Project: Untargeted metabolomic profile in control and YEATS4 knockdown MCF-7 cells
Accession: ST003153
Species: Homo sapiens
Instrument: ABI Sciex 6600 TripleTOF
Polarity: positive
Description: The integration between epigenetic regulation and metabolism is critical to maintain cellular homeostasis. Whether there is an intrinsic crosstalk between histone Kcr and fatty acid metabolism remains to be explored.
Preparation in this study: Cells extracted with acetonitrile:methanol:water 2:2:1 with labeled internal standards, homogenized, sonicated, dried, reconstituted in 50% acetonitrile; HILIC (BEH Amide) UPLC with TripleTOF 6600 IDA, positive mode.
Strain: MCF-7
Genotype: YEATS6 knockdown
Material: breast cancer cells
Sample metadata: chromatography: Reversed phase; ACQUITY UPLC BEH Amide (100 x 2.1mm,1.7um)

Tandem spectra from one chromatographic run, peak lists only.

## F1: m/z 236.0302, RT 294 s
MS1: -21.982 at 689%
56.966 999
72.966 333
84.962 333
106.002 666
116.946 333
127.995 333
130.051 333
131.015 333
133.045 333
134.094 333
136.013 999
136.947 333
137.098 333
145.058 333
148.106 333
152.008 999
154.023 999
157.055 333

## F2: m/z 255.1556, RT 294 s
54.984 34
56.966 68
70.067 291
72.084 68
72.965 34
98.979 999
105.999 68
110.076 733
136.011 170
154.023 317
156.083 102
164.118 68
166.070 68
168.041 102
172.036 68
172.946 68
196.040 68
214.046 170

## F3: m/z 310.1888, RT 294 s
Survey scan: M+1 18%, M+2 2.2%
70.067 999
81.046 34
98.061 200
101.060 34
116.073 256
122.074 250
123.078 255
126.058 128
154.021 80
167.122 42
170.067 407
171.071 436
184.081 50
188.076 155
189.080 254
195.122 53
213.132 779
269.088 159

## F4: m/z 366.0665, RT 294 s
43.920 27
44.902 27
70.065 639
81.054 27
116.074 999
122.074 136
123.084 54
154.028 54
156.083 54
170.067 109
171.069 82
188.084 54
189.091 54
195.118 54
213.132 159
235.131 54
304.085 54
348.251 54

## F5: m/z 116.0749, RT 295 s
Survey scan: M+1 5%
70.068 999

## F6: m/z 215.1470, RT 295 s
70.067 999
72.081 39

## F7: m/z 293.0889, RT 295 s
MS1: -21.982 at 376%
40.028 333
50.906 666
60.046 333
70.062 333
72.084 666
95.063 333
98.065 666
98.978 666
116.960 666
122.079 333
144.105 333
149.031 333
153.058 333
154.945 333
170.060 999
172.084 666
215.154 333
216.852 333

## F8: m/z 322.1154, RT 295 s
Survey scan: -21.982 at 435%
55.053 160
60.044 241
70.070 80
72.078 241
86.100 241
102.058 160
104.109 999
106.106 80
117.059 241
120.081 80
124.999 80
125.858 80
130.055 160
146.988 241
158.094 160
184.083 928
221.038 160
263.039 399

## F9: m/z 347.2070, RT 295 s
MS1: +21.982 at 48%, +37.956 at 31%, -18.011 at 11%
58.055 45
60.046 45
70.064 45
74.059 45
84.048 45
86.099 999
87.059 45
102.056 45
107.074 45
115.060 89
120.067 134
132.104 45
146.991 45
156.035 89
158.040 45
160.019 45
173.138 89
216.107 89

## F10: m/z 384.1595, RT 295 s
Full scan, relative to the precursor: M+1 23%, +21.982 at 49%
40.960 25
70.071 25
86.096 51
105.996 25
116.073 51
117.988 25
138.059 25
149.168 25
152.000 25
154.027 76
190.078 25
214.042 25
223.078 25
226.053 25
233.971 25
269.090 999
287.096 101
325.045 51

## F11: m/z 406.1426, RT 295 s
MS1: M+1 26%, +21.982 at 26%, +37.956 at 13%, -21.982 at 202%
47.903 45
70.064 45
110.064 45
116.074 91
117.041 45
131.993 45
136.011 45
168.097 45
198.967 45
203.175 45
207.262 45
218.060 45
238.043 45
238.766 45
255.052 45
269.093 136
287.108 91
291.068 999

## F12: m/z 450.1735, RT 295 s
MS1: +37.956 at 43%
60.042 69
71.096 69
86.092 69
116.074 69
162.051 69
169.011 69
192.036 69
196.972 69
220.042 138
225.956 69
269.102 69
275.097 69
291.072 206
298.179 69
317.083 69
335.110 999
337.076 69
339.205 69

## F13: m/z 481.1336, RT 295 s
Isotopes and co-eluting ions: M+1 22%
70.069 102
116.073 999
335.105 25

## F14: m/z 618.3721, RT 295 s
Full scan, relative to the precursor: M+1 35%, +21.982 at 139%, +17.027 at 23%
86.096 200
109.048 200
116.071 999
142.823 200
160.033 200
188.952 200
190.117 200
216.109 200
223.128 200
228.127 200
272.170 200
368.207 400
382.218 400
386.223 400
400.232 799
471.313 400
499.298 599
600.352 400

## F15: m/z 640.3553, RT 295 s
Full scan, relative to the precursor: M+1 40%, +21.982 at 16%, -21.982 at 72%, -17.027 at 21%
72.911 82
79.966 82
102.924 82
126.096 82
133.967 82
201.167 82
219.130 82
252.100 82
365.115 82
400.238 82
403.272 82
407.859 82
428.236 82
430.047 82
487.895 82
499.298 245
509.918 82
640.356 999

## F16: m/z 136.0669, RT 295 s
43.030 38
47.927 38
51.029 38
65.043 219
67.030 44
74.996 44
79.062 44
91.057 769
92.027 175
94.048 44
94.943 44
103.024 44
107.057 132
109.017 44
117.065 88
118.066 88
119.038 999
136.065 219

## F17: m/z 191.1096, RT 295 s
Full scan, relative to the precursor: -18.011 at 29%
44.051 200
55.939 200
56.051 599
57.029 200
62.886 200
74.063 999
84.048 400
91.053 200
97.922 200
100.023 200
117.875 200
118.049 200
119.039 200
121.001 171
132.055 200
143.053 200
148.123 400
162.846 200

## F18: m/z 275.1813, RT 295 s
46.068 666
70.064 999
71.062 333
73.031 333
74.058 333
84.088 333
86.006 666
98.103 333
98.978 666
116.076 333
138.033 333
144.104 333
154.020 333
188.100 666
203.148 333
213.126 333
215.041 333
231.194 333

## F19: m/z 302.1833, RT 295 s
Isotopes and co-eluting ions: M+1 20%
56.081 32
60.046 32
70.068 999
72.081 64
86.096 32
87.023 32
98.976 32
104.111 32
104.905 32
106.057 32
116.068 96
125.077 32
133.003 64
142.856 32
147.991 64
169.138 301
186.089 128
220.042 64

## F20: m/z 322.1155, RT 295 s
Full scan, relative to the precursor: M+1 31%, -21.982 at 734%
46.049 163
60.075 163
70.068 488
71.073 163
86.102 325
104.111 999
116.073 163
117.062 325
120.084 325
130.045 163
133.938 163
136.056 163
138.127 163
139.069 163
146.986 813
169.143 325
220.034 325
263.034 651

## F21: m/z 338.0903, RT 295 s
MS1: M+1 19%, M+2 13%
60.080 101
82.029 50
86.098 201
93.872 50
101.038 50
101.914 50
104.111 999
126.058 50
147.990 50
162.963 50
163.992 50
221.038 50
223.107 50
234.992 50
279.006 101
280.054 50
301.140 50
323.173 50

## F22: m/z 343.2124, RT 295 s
43.937 47
70.067 999
72.081 93
86.098 47
94.041 47
114.093 47
116.074 140
123.081 47
127.094 93
155.089 140
157.094 47
169.024 47
171.053 47
172.946 233
173.088 47
183.144 47
198.208 47
226.128 47

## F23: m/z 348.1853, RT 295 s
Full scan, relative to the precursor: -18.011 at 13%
46.064 363
56.035 182
60.057 363
61.013 182
70.067 545
72.009 182
86.096 545
87.102 363
97.033 182
104.059 363
114.107 363
116.073 545
136.067 999
146.069 726
158.098 363
174.064 363
175.126 908
348.186 545

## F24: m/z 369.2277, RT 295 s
70.068 999
72.083 333
84.086 333
100.021 333
104.058 333
109.076 333
116.079 333
118.089 666
127.089 333
133.987 333
146.074 333
155.052 333
158.093 999
169.138 666
173.094 333
254.110 666
268.137 666
307.181 666

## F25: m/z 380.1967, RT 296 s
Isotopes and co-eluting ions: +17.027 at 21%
41.051 81
67.979 81
70.069 81
91.001 81
116.079 163
118.091 81
120.049 999
133.090 81
137.077 81
138.053 81
142.038 163
163.074 81
167.868 81
235.116 81
243.144 163
256.970 81
264.996 81
296.955 81

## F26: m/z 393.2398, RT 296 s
60.053 333
70.070 666
72.072 333
116.085 333
132.101 333
157.108 333
164.183 333
170.983 333
183.127 666
185.049 333
187.026 333
193.997 333
197.876 333
228.157 666
246.165 999
253.027 666
353.039 666
393.243 666

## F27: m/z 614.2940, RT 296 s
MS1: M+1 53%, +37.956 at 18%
65.044 250
84.004 250
116.074 500
136.080 999
178.813 500
213.094 250
223.116 500
233.168 250
245.913 250
251.117 250
269.123 250
338.148 500
348.165 500
359.096 500
376.165 500
394.177 749
437.185 500
481.214 500

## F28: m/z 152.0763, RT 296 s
40.037 101
41.033 118
44.909 118
56.052 589
61.019 118
62.018 118
63.009 999
65.039 118
77.043 118
80.030 118
81.060 118
87.994 118
89.024 354
92.056 118
106.067 118
107.076 354
123.080 118
134.068 354

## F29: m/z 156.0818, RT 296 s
41.041 92
56.049 92
56.967 92
63.009 92
70.068 46
70.961 46
72.082 46
72.940 92
81.049 92
82.055 92
83.060 392
93.046 185
95.062 92
97.062 46
110.075 999
131.013 46
138.043 46
152.069 46

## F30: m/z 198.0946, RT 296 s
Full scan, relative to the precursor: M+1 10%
70.066 49
83.063 111
93.050 70
95.060 79
98.978 144
110.075 999
152.088 25
156.081 50
